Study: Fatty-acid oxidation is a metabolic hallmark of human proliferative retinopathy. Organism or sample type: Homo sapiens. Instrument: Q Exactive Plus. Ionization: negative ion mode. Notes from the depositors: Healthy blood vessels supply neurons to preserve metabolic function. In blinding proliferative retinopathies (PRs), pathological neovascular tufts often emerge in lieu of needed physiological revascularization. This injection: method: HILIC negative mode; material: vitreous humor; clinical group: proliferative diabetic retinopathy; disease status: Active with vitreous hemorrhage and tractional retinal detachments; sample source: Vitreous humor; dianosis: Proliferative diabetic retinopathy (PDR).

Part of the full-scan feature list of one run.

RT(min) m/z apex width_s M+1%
3.36 263.012 2.6e6 60 -
3.36 305.023 5.6e7 50 9
3.36 127.001 8.0e6 44 -
3.36 291.007 1.7e6 56 12
3.36 141.017 5.3e8 24 5
3.36 427.019 3.2e6 54 -
3.40 145.062 2.5e6 1 -
3.42 141.017 5.0e8 28 0
3.43 118.051 2.5e6 2 -
3.43 113.022 1.8e6 1 -
3.46 141.012 3.9e6 7 -
3.47 127.051 3.3e6 3 -
3.50 127.051 4.3e6 2 -
3.50 146.065 3.5e6 5 15
3.50 511.328 2.1e6 27 -
3.50 391.071 6.0e6 6 12
3.50 313.113 2.5e6 3 13
3.50 555.079 2.4e6 6 18
3.51 309.068 7.8e6 6 11
3.51 145.062 6.6e7 6 -
3.51 227.065 3.5e7 7 8
3.51 200.054 8.4e6 7 8
3.51 127.051 4.8e6 3 5
3.52 118.051 1.1e7 6 5
3.52 473.074 3.8e6 7 15
3.52 117.056 3.4e6 4 -
3.52 407.281 2.2e6 38 -
3.53 113.022 2.8e6 3 -
3.56 141.011 4.1e6 7 -
3.57 133.051 2.0e6 2 -
3.57 262.070 2.2e6 6 -
3.58 124.007 5.5e6 4 -
3.59 180.067 6.0e6 6 9
3.59 133.051 2.5e6 3 -
3.61 141.012 3.1e6 3 5
3.63 117.056 3.2e6 5 -
3.63 133.051 2.4e6 2 -
3.63 156.028 1.9e6 5 -
3.63 113.022 2.9e6 1 3
3.64 141.012 3.7e6 3 -
3.64 99.006 2.5e6 41 -
3.66 113.022 2.4e6 1 -
3.66 113.022 2.7e6 5 -
3.67 141.011 3.5e6 7 -
3.68 103.040 2.8e6 2 -
3.69 133.051 3.0e6 4 -
3.72 103.040 3.9e6 2 -
3.72 141.012 3.4e6 10 -
3.73 103.040 4.0e6 1 -
3.75 113.022 2.5e6 3 3
3.75 89.024 2.1e6 2 -
3.77 173.104 5.7e6 8 8
3.78 103.040 4.5e6 2 -
3.78 255.107 3.0e6 7 -
3.78 181.010 2.1e6 63 4
3.78 113.022 2.3e6 2 -
3.78 131.046 2.2e6 5 -
3.79 89.024 8.5e6 2 -
3.81 89.024 1.6e7 1 -
3.81 103.040 4.9e6 2 -
3.82 89.024 2.7e7 1 -
3.82 103.040 5.7e6 3 5
3.83 154.062 9.5e6 5 7
3.83 236.065 2.1e6 5 11
3.83 185.043 2.1e6 12 -
3.84 141.012 2.7e6 9 -
3.85 141.024 2.6e6 1 -
3.86 146.983 2.4e6 1 -
3.86 104.035 6.5e6 3 -
3.86 186.038 4.6e6 4 6
3.86 118.970 2.2e6 2 -
3.86 417.037 1.9e6 4 16
3.86 80.917 1.9e6 7 -
3.87 89.024 8.1e7 3 -
3.87 335.034 2.6e6 5 13
3.87 141.012 1.9e6 6 -
3.88 253.031 3.0e6 5 -
3.88 148.980 2.2e6 1 -
3.88 171.028 3.6e7 8 6
3.88 92.928 1.8e6 1 -
3.89 89.024 1.8e8 2 3
3.89 216.049 2.6e6 3 7
3.90 201.038 7.1e7 2 6
3.90 541.338 2.8e6 2 30
3.90 515.323 1.8e6 2 27
3.90 127.001 3.0e6 2 -
3.90 315.112 2.2e6 2 11
3.90 280.979 2.0e6 4 -
3.91 116.973 1.8e7 6 -
3.91 90.028 8.3e6 1 -
3.91 301.096 5.2e6 1 8
3.91 89.024 2.6e8 2 0
3.92 90.028 8.3e6 2 -
3.92 248.973 6.4e6 33 4
3.92 118.970 6.1e6 4 -
3.92 96.922 2.3e6 2 -
3.92 80.917 1.8e6 2 -
3.93 128.035 2.0e6 1 -
3.93 160.062 3.5e6 2 7
3.93 134.895 1.8e6 3 -
3.94 96.922 3.9e6 1 -
3.95 148.980 4.5e6 7 4
3.96 146.983 1.3e7 8 -
3.96 218.103 1.2e7 4 -
3.96 270.798 3.4e6 15 -
3.96 266.804 2.9e6 15 -
3.96 89.024 3.2e8 2 0
3.96 90.028 1.1e7 5 -
3.96 268.801 4.9e6 15 -
3.97 210.842 2.7e6 14 -
3.98 92.928 6.2e7 3 -
3.99 89.024 2.6e8 2 0
3.99 293.034 6.6e7 3 8
3.99 187.042 8.8e6 5 7
3.99 186.046 2.4e6 5 -
3.99 144.030 1.7e6 1 -
3.99 221.012 1.2e8 4 5
3.99 222.012 3.9e6 4 -
3.99 313.005 2.9e6 4 14
4.00 96.922 8.1e6 4 -
4.00 126.020 2.2e6 2 10
4.00 208.845 2.0e6 14 -
4.00 235.028 1.8e6 4 -
4.00 94.925 4.7e7 4 -
4.00 298.990 3.7e7 4 9
4.00 128.035 2.4e7 3 6
4.00 263.023 7.8e6 3 7
4.02 94.925 5.3e7 2 -
4.02 96.922 9.5e6 2 -
4.02 150.887 6.4e6 14 -
4.02 148.991 6.3e6 3 3
4.02 226.969 5.8e6 4 -
4.02 154.881 2.1e6 13 -
4.03 92.928 7.8e7 1 -
4.03 152.884 5.9e6 14 -
4.03 304.946 4.3e6 5 -
4.03 364.913 1.8e6 4 -
4.04 96.922 1.0e7 4 -
4.05 204.981 2.4e6 9 9
4.06 92.928 8.0e7 3 -
4.06 94.925 5.8e7 3 -
4.10 232.925 3.0e6 9 -
4.10 154.947 1.9e6 6 -
4.11 96.922 7.7e6 4 -
4.11 172.958 5.7e6 8 -
4.11 142.020 1.7e6 6 -
4.11 146.046 3.3e6 7 -
4.14 215.033 1.8e6 8 -
4.14 92.928 5.1e7 1 -
4.14 94.925 3.5e7 2 -
4.15 92.928 3.9e7 1 -
4.15 208.935 2.1e7 6 0
4.16 247.041 1.9e7 7 5
4.16 119.035 2.8e6 6 4
4.16 286.912 2.6e6 7 -
4.16 209.934 2.1e6 6 10
4.17 134.895 1.8e6 2 -
4.18 129.019 4.4e6 1 4
4.18 261.057 2.5e6 9 7
4.18 191.020 2.4e6 3 -
4.19 286.912 1.9e6 1 -
4.20 172.958 6.4e6 1 -
4.20 118.970 5.5e6 7 2
4.20 129.019 3.4e6 2 -
4.20 232.925 1.9e6 1 -
4.20 186.974 2.8e6 1 -
4.21 94.925 3.0e6 1 -
4.22 89.024 1.4e7 2 -
4.24 113.022 2.1e6 3 -
4.24 141.011 1.7e6 5 -
4.26 305.023 1.2e7 17 9
4.26 469.030 2.2e6 13 15
4.27 116.973 2.8e6 3 -
4.28 223.020 1.5e7 24 -
4.28 142.020 1.2e7 33 2
4.28 99.006 2.4e6 1 -
4.28 143.021 2.2e6 31 5
4.29 141.017 2.5e8 34 -
4.29 127.001 6.5e6 32 -
4.29 387.027 5.8e6 13 -
4.30 113.022 2.4e6 5 -
4.30 181.010 1.8e6 38 -
4.32 99.006 2.6e6 2 -
4.34 141.022 1.8e6 20 -
4.35 99.006 2.4e6 2 -
4.35 113.022 2.3e6 2 -
4.39 99.006 2.3e6 4 2
4.41 145.098 2.8e6 2 -
4.41 141.012 1.7e6 4 -
4.45 135.030 3.9e7 5 5
4.45 131.083 2.1e6 2 -
4.45 217.033 2.0e6 5 7
4.49 131.083 3.3e6 6 7
4.49 227.101 2.3e6 9 11
4.50 145.098 6.6e6 10 8
4.50 89.024 5.4e6 2 -
4.52 99.006 2.0e6 2 -
4.52 511.328 4.0e6 30 -
4.52 407.281 3.7e6 30 -
4.52 433.297 2.9e6 30 24
